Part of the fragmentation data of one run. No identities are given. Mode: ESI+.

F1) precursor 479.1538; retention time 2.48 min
# m/z,Relative
479.153,100.00

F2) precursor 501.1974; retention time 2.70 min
# m/z,Relative
501.198,100.00
393.209,33.67
307.082,19.73
325.093,11.08
369.120,10.88
351.109,10.82
413.147,8.01
305.156,7.78
349.185,7.71
395.138,5.04
394.215,4.65
243.120,2.61
457.168,2.61
287.152,2.29

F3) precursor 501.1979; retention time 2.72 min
# m/z,Relative
501.196,100.00
393.209,48.00
307.083,27.81
369.120,11.68
394.218,9.41
351.106,8.79
305.159,8.63
325.096,7.76
349.186,6.46
457.174,5.74
395.138,5.68
261.134,5.15
281.069,4.35
237.045,4.00

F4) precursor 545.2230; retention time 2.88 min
# m/z,Relative
545.225,100.00
437.234,37.16
307.083,23.85
351.109,11.85
369.119,10.74
331.180,7.32
438.243,7.25
413.140,5.72
281.071,5.44
356.232,5.37
419.219,5.30

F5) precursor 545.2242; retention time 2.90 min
# m/z,Relative
279.135,100.00
110.072,35.40
439.161,22.84
336.203,17.48
280.138,15.42
195.091,13.84
510.190,13.46
545.226,12.38
70.068,11.78
324.131,8.55
318.197,8.51
182.084,7.39
237.135,7.28
393.220,5.81

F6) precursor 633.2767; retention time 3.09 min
# m/z,Relative
633.275,100.00
525.291,16.66
393.208,7.31
349.206,6.25
307.082,5.89
351.114,5.79
287.145,5.13
457.163,5.08
155.018,4.98
305.155,4.72
481.262,3.96
413.150,3.86

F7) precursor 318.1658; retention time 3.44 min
# m/z,Relative
89.062,100.00
207.058,77.54
189.040,73.49
233.071,55.76

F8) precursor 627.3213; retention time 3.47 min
# m/z,Relative
627.321,100.00
624.033,49.49
569.325,10.31
625.037,9.84
542.013,9.05
133.087,3.98
478.004,3.98
127.043,3.49
623.027,3.33
622.025,3.21
543.016,2.69
479.996,2.32

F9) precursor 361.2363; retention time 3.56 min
# m/z,Relative
89.061,100.00
133.087,86.57
359.183,47.61
177.114,41.85
361.237,22.67
233.069,20.54
337.170,18.27
144.077,16.47
277.096,12.29
359.683,11.74
189.045,11.30
161.066,10.35
251.080,10.31
240.112,8.36

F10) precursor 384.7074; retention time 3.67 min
# m/z,Relative
384.709,100.00
133.086,63.16
89.062,42.77
102.070,14.41
177.114,13.97
131.071,12.95

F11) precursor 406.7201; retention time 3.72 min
# m/z,Relative
406.719,100.00
133.087,54.97
89.061,53.62
177.113,25.11
144.079,12.32
178.115,7.09
134.089,5.59
303.145,5.44
265.163,4.77
287.154,4.12
403.713,4.01
90.065,3.94
391.192,3.94
347.162,3.91

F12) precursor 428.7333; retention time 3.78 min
# m/z,Relative
428.732,100.00
133.087,50.47
89.061,42.74
177.113,31.22
250.161,16.31
144.078,14.01
425.726,5.49
134.090,5.47
131.069,5.28
221.138,5.18
426.225,5.15
90.063,4.05
243.121,3.21
178.118,2.95

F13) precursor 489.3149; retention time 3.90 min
# m/z,Relative
133.087,100.00
89.061,67.58
177.113,51.81
144.078,21.64
102.069,13.57
221.140,12.44
124.082,11.49
87.047,8.36
166.091,7.73
134.090,7.59
155.100,6.39
131.071,5.55
80.056,5.11
146.095,4.53

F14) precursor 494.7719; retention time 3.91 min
# m/z,Relative
494.772,100.00
133.087,26.25
89.061,21.63
177.113,18.13
144.078,11.61
166.091,6.12
221.139,5.07
491.763,4.03
178.117,2.54
492.264,2.42
188.104,2.02
134.091,1.71
331.173,1.56
435.221,1.56

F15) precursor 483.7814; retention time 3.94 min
# m/z,Relative
133.087,100.00
89.061,86.18
177.114,29.47
80.057,21.13
102.069,15.37
124.081,15.26
144.078,13.81
87.046,11.88
134.091,7.46
73.031,6.81
131.071,6.44
90.068,6.24
221.139,5.39
178.119,4.37

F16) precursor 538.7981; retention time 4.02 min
# m/z,Relative
538.798,100.00
133.087,31.78
89.061,22.37
177.113,17.40
144.078,12.15
166.092,6.53
221.140,5.59
188.104,2.62
535.788,2.55
479.246,2.24
134.090,2.04
131.072,1.84
124.083,1.42
525.286,1.39

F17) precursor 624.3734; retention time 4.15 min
# m/z,Relative
622.029,100.00
133.087,18.44
540.007,11.33
89.061,10.53
177.113,10.24
144.078,4.51
477.991,3.97
558.018,3.45
221.140,3.10
166.090,3.02
475.995,2.42
393.973,2.33
455.989,2.22

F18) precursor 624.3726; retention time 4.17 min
# m/z,Relative
622.029,100.00
540.006,12.38
133.087,10.80
89.061,6.30
177.113,6.07
477.988,4.12
558.017,3.84
144.078,2.92
475.994,2.60
455.988,2.24
393.972,2.20
166.091,2.12

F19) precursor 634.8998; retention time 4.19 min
# m/z,Relative
133.088,100.00
89.062,69.24
177.115,41.82
124.084,12.81
102.071,12.56
155.102,12.24
178.120,10.14
144.079,10.03
87.046,9.89
221.141,9.89
166.094,6.60
134.093,5.27
146.097,5.03
131.074,4.36

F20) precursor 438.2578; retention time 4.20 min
# m/z,Relative
133.089,100.00
89.062,94.14
177.115,54.49
124.084,26.86
144.080,25.78
221.140,16.21
131.072,15.04
87.047,13.77
134.094,9.60
166.093,9.51
102.071,9.28
375.209,8.65
80.057,8.01
174.075,7.88

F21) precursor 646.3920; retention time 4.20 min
# m/z,Relative
133.088,100.00
177.115,47.36
89.062,46.97
144.080,16.52
166.092,14.44
221.143,14.39
155.102,12.94
124.083,10.86
102.071,8.84
146.096,7.48
188.106,7.29
131.073,6.06
199.126,5.64
175.099,4.50

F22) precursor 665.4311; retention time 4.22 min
# m/z,Relative
133.090,100.00
177.116,64.55
89.063,61.72
221.143,25.68
144.080,23.96
166.094,16.03
124.084,13.68
102.072,12.95
87.047,10.99
155.103,9.69
175.099,7.89
188.106,6.67
265.170,6.54
131.073,6.19

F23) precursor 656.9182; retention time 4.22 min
# m/z,Relative
133.090,100.00
177.117,51.22
89.063,48.54
124.084,20.52
221.143,18.33
102.070,15.60
134.092,13.01
144.081,12.31
155.102,11.83
87.046,9.28
131.072,8.43
175.100,8.14
117.095,8.09
178.123,5.47

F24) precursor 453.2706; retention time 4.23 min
# m/z,Relative
133.089,100.00
89.062,73.78
177.116,50.49
166.094,20.00
144.081,18.36
221.144,18.26
73.033,14.86
80.057,14.86
124.084,13.95
233.078,10.31
87.047,9.97
437.243,8.87
134.093,8.53
102.070,8.01

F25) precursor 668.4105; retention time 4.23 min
# m/z,Relative
133.089,100.00
177.117,59.42
89.063,51.81
144.081,21.50
221.143,18.69
124.084,16.49
134.093,11.46
102.071,10.74
155.103,10.55
166.096,10.46
87.047,9.99
146.098,9.69
175.100,9.08
199.130,8.26

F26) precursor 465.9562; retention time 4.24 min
# m/z,Relative
109.047,100.00
133.088,50.73
89.062,45.65
177.115,44.60
144.079,22.51
102.070,14.56
124.084,12.50
110.051,11.77
221.140,10.94
166.092,9.00
278.095,8.95
87.045,8.54
421.167,7.03
437.240,6.05

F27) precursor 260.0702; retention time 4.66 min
# m/z,Relative
109.047,100.00
248.035,25.44
230.023,13.94
241.051,11.96
110.050,8.97
223.038,8.84
205.032,8.33
163.023,5.02
190.001,5.02
221.991,4.05
226.013,3.54

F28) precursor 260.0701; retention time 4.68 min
# m/z,Relative
109.046,100.00
248.035,16.47
223.039,15.23
230.024,11.04
240.004,6.95
241.053,6.83
226.014,6.60
244.022,5.31
204.262,5.08
83.031,5.02
97.991,4.61

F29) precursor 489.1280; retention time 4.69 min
# m/z,Relative
430.333,100.00
273.223,45.17
172.011,33.81
412.322,32.25
431.335,23.68
383.296,23.56
161.135,15.61
362.087,15.28
472.345,12.04
274.227,10.97
255.212,10.89
413.324,10.80
322.059,9.83
384.299,9.74

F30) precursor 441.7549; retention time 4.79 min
# m/z,Relative
109.046,100.00
361.132,35.16
121.066,21.84
236.069,16.04
183.080,8.70
140.083,7.39
253.094,7.10
362.139,6.12
226.085,5.66
208.072,5.33
110.050,5.14
93.072,5.00
103.055,4.63
171.041,4.58

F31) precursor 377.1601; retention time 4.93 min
# m/z,Relative
98.007,100.00
155.029,47.56
172.044,39.92
250.160,35.13
229.066,25.37
203.085,16.59
154.034,13.17
300.137,13.17
251.162,8.86
268.174,8.86
117.070,8.63
99.009,7.33
185.077,6.94
100.004,5.49

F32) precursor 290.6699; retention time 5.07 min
# m/z,Relative
140.054,100.00
250.160,58.25
197.075,14.98
117.071,13.60
251.162,10.61
120.082,10.33
91.057,10.03
171.096,8.31
138.038,8.16
141.057,7.90
268.170,5.94
142.051,4.87
129.071,4.85
105.072,4.60

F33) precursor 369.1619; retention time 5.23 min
# m/z,Relative
156.049,100.00
98.007,67.04
213.068,40.43
187.091,18.97
250.164,17.90
120.080,16.05
284.145,13.07
157.051,8.92
251.162,8.86
138.037,6.90
312.138,6.60
268.173,6.36
126.042,5.83
131.085,4.93

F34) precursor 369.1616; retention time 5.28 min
# m/z,Relative
98.007,100.00
155.028,66.89
250.160,37.92
138.038,23.46
156.048,17.09
213.070,15.80
169.080,14.77
187.091,14.11
268.172,10.97
284.144,10.72
120.082,7.46
117.071,7.42
195.059,7.23
91.057,6.15

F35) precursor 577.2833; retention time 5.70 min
# m/z,Relative
311.128,100.00
142.940,23.79
312.132,12.90
313.123,5.06
329.139,3.82

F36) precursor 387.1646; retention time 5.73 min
# m/z,Relative
136.923,100.00
154.934,75.39
172.944,43.48
341.132,29.13
190.955,20.89
323.122,19.71
305.111,14.78
359.140,14.75
325.256,10.82
147.118,9.17
145.102,6.38
306.116,5.00
199.149,4.60
335.235,4.19

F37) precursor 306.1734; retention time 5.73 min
# m/z,Relative
136.923,100.00
154.933,54.64
172.945,19.48
190.953,10.83
225.157,7.19
155.935,4.84

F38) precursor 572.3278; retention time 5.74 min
# m/z,Relative
311.129,100.00
289.147,87.06
120.958,57.96
142.941,26.15
290.148,10.78
569.330,9.94
341.135,5.69
570.337,5.67
291.145,5.04
122.956,4.90
133.087,4.39
329.137,4.22
307.157,3.55
305.111,2.24

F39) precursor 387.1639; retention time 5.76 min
# m/z,Relative
136.923,100.00
154.934,56.84
172.945,34.45
341.132,31.15
190.955,22.83
323.123,22.60
305.111,19.58
359.142,7.29
138.922,4.64
290.849,4.03
261.179,3.87
147.119,3.67
342.135,3.51
243.165,3.25

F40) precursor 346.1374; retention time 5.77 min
# m/z,Relative
136.923,100.00
154.934,64.45
172.944,35.99
190.957,14.56
341.133,8.61
323.122,8.01
138.919,4.91
305.110,4.16
156.929,4.08
261.174,2.93
208.963,2.52

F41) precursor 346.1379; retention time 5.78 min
# m/z,Relative
136.923,100.00
154.934,65.48
172.945,35.11
190.955,15.12
341.131,10.30
323.121,7.69
261.176,6.90
305.113,6.23
138.921,5.08
324.127,3.40
156.940,2.99
208.961,2.89
241.153,2.80
120.926,2.70

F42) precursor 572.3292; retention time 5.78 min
# m/z,Relative
289.146,100.00
311.130,95.17
120.958,54.93
142.940,20.83
133.088,19.92
290.148,13.10
259.211,12.93
89.062,12.05
569.315,7.90
522.311,6.97
173.097,6.10
481.268,6.07
260.209,5.20
437.242,4.95

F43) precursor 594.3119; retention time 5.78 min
# m/z,Relative
311.128,100.00
142.941,15.49
312.131,13.93
313.124,5.41
329.139,4.33
133.088,3.26
259.208,2.66
443.073,2.63

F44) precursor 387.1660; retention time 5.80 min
# m/z,Relative
136.923,100.00
154.934,78.56
172.945,45.12
341.133,25.44
305.111,17.87
323.122,17.31
190.956,16.52
359.146,6.82
138.921,5.70
342.133,5.45
156.932,4.52
208.965,4.17
261.176,3.90
243.165,2.88

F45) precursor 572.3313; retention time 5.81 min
# m/z,Relative
311.130,100.00
289.146,79.25
120.958,60.16
142.941,17.18
290.151,13.96
522.306,11.46
133.089,9.36
89.060,7.40
138.970,6.07
259.207,5.91
147.083,5.77
291.142,5.22
522.812,5.22
323.120,4.76

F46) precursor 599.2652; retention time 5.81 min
# m/z,Relative
311.129,100.00
312.133,18.46
313.126,14.83
142.940,13.90
599.269,7.42
133.087,4.78
329.137,3.49
144.937,3.00
89.063,2.84
259.209,2.49
314.128,2.21
147.083,2.01

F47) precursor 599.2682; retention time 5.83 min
# m/z,Relative
311.129,100.00
142.940,19.89
312.131,15.48
313.127,11.21
599.270,5.44
329.140,3.78
144.936,2.80

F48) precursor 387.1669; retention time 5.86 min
# m/z,Relative
136.924,100.00
154.935,65.92
172.945,48.97
341.133,28.39
323.125,26.46
190.956,16.97
305.112,12.92
359.145,7.56
138.919,6.30
261.176,5.64
156.934,4.43
192.882,4.41
344.884,3.79
290.851,3.17

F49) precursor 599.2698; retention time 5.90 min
# m/z,Relative
311.130,100.00
142.941,20.10
312.134,13.87
313.128,13.57
599.265,5.62
329.143,3.77
133.089,2.99
595.796,2.58

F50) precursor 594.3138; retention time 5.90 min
# m/z,Relative
311.131,100.00
142.942,17.27
544.326,15.59
312.135,12.54
544.829,9.04
313.126,5.05
329.139,3.57
443.072,2.35
545.323,2.14

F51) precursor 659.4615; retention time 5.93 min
# m/z,Relative
357.283,100.00
358.287,29.93
254.214,11.60
339.271,8.03
215.182,5.70
195.142,4.92
221.157,4.69
243.214,4.58
247.173,4.32
275.205,4.21
610.367,4.13
321.262,3.72
135.119,3.47
261.187,3.24

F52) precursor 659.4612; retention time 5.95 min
# m/z,Relative
357.283,100.00
358.287,26.59
339.272,11.22
221.155,5.58
243.213,5.35
254.215,5.23
610.368,4.97
247.172,4.85
659.463,4.85
215.183,4.78
195.141,4.66
135.118,3.86
321.261,3.83
163.152,3.63

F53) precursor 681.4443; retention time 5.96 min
# m/z,Relative
415.286,100.00
416.290,27.61
433.296,10.46
293.223,6.76
417.294,4.61
632.380,4.56
413.273,4.34
632.881,3.15
434.299,3.14
358.286,2.80
357.281,2.37

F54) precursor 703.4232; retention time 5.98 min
# m/z,Relative
311.130,100.00
654.393,15.06
312.133,14.10
365.243,13.81
142.940,11.64
654.896,11.08
133.087,7.76
89.062,5.82
177.115,5.59
100.080,5.00
313.129,4.92
144.080,4.58
655.398,3.60
171.097,3.16

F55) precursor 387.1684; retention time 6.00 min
# m/z,Relative
136.924,100.00
154.935,60.55
172.945,34.99
341.135,21.85
190.956,21.03
323.122,15.49
305.113,15.28
138.919,8.03
324.129,6.14
359.143,4.82
272.838,4.30
156.934,4.08
208.967,3.93
306.120,3.06

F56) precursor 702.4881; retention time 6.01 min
# m/z,Relative
702.485,100.00
311.131,49.32
683.381,18.86
625.399,9.36
684.378,7.35
312.133,6.14
100.078,5.92
169.028,5.70
654.888,4.61
177.115,4.48
654.389,3.97
133.089,3.95
89.062,3.88
277.217,3.56

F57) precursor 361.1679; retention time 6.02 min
# m/z,Relative
140.055,100.00
98.008,46.00
197.077,36.72
250.162,19.89
171.098,15.23
141.058,9.32
268.152,8.47
117.073,5.43
142.051,4.55
120.083,4.06
251.166,3.97
198.080,3.89
91.057,2.92
99.011,2.82

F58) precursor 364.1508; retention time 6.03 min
# m/z,Relative
140.055,100.00
98.008,46.75
197.077,29.49
141.059,20.83
250.162,18.01
171.098,13.45
198.080,10.58
142.052,10.13
251.165,9.81
117.072,6.84
99.010,5.29
268.153,5.14
120.083,4.63
100.004,3.82

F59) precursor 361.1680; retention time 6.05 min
# m/z,Relative
140.055,100.00
98.008,47.14
197.077,35.91
250.162,22.03
171.098,16.44
141.058,8.70
268.152,8.55
117.072,5.80
251.166,4.34
120.083,4.15
142.051,3.87
198.080,3.54
91.056,2.97
70.998,2.94

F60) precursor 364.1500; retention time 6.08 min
# m/z,Relative
140.055,100.00
98.008,45.87
197.077,30.66
141.058,22.86
250.163,17.63
171.098,14.47
142.051,11.60
198.080,8.23
251.166,7.79
117.072,6.92
268.152,6.59
120.083,5.02
70.997,4.90
99.011,4.33

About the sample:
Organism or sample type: Homo sapiens
Instrument: maXis
Preparation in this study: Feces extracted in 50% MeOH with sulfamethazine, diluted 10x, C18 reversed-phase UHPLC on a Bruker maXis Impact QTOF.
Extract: 50% methanol
Clinical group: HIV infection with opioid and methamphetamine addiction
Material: feces
Method: C18 RP-UHPLC, Bruker maXis Impact
Treatment: with buffer
Data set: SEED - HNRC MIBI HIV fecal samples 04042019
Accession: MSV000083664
